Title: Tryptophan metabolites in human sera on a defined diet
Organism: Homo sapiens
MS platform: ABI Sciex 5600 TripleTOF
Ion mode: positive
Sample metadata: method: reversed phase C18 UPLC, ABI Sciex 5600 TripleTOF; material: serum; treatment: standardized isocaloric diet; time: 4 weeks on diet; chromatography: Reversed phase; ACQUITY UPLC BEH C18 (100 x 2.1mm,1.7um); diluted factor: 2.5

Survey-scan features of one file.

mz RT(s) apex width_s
142.099 341 8.5e1 28
123.092 343 4.5e2 9
95.093 343 2.9e2 18
126.978 343 2.8e2 18
267.149 343 2.7e2 16
134.072 343 1.5e2 23
91.512 343 5.3e1 37
56.015 343 4.6e1 55
212.170 345 7.6e2 9
115.974 345 7.3e2 14
259.180 345 7.2e2 14
173.096 345 4.3e2 16
190.953 345 3.7e2 14
253.133 345 3.6e2 14
156.982 345 3.5e2 14
353.361 345 3.4e2 16
341.135 345 3.1e2 25
199.117 345 3.0e2 16
175.994 345 3.0e2 11
138.001 345 2.8e2 12
98.991 345 2.7e2 9
131.981 345 2.6e2 16
84.966 345 2.6e2 53
214.129 345 2.4e2 12
94.973 345 2.3e2 21
110.069 345 2.2e2 11
117.969 345 2.2e2 18
141.000 345 2.0e2 23
140.081 345 2.0e2 32
230.126 345 2.0e2 21
130.098 345 1.9e2 14
241.910 345 1.8e2 12
371.145 345 1.8e2 18
225.281 345 1.8e2 14
127.088 345 1.7e2 14
101.948 345 1.7e2 14
133.942 345 1.6e2 23
129.080 345 1.6e2 34
182.980 345 1.6e2 16
191.087 345 1.5e2 21
137.109 345 1.5e2 14
275.920 345 1.5e2 69
150.142 345 1.4e2 16
234.117 345 1.4e2 12
262.886 345 1.4e2 28
221.106 345 1.4e2 18
157.109 345 1.4e2 11
113.044 345 1.4e2 14
111.973 345 1.4e2 14
235.195 345 1.4e2 18
171.098 345 1.3e2 14
191.956 345 1.3e2 60
184.905 345 1.3e2 25
93.077 345 1.2e2 11
87.951 345 1.1e2 18
132.975 345 1.1e2 18
229.167 345 1.1e2 23
102.964 345 1.0e2 16
114.067 345 1.0e2 30
112.085 345 9.9e1 16
336.171 345 9.7e1 32
178.141 345 9.4e1 16
239.161 345 9.1e1 12
223.932 345 8.8e1 39
152.084 345 8.7e1 18
163.091 345 8.3e1 9
186.004 345 7.2e1 28
140.000 345 6.9e1 30
169.116 345 6.1e1 12
192.967 345 4.9e1 28
208.965 347 4.6e2 14
126.973 347 2.8e2 14
139.123 347 1.7e2 16
110.018 347 1.1e2 97
107.058 347 3.5e1 21
186.976 350 5.5e2 44
149.037 350 4.6e2 25
236.963 350 4.5e2 14
167.096 350 3.9e2 21
355.149 350 3.4e2 14
157.981 350 2.9e2 21
383.336 350 2.9e2 18
234.007 350 2.8e2 16
327.121 350 2.7e2 23
135.958 350 2.4e2 14
179.123 350 2.2e2 12
145.063 350 2.2e2 12
218.953 350 2.1e2 14
161.028 350 1.7e2 18
167.934 350 1.7e2 14
161.112 350 1.7e2 9
185.005 350 1.6e2 14
311.241 350 1.6e2 16
196.934 350 1.5e2 18
369.394 350 1.5e2 21
243.908 350 1.5e2 18
126.066 350 1.5e2 67
184.903 350 1.4e2 14
221.177 350 1.4e2 21
99.956 350 1.3e2 14
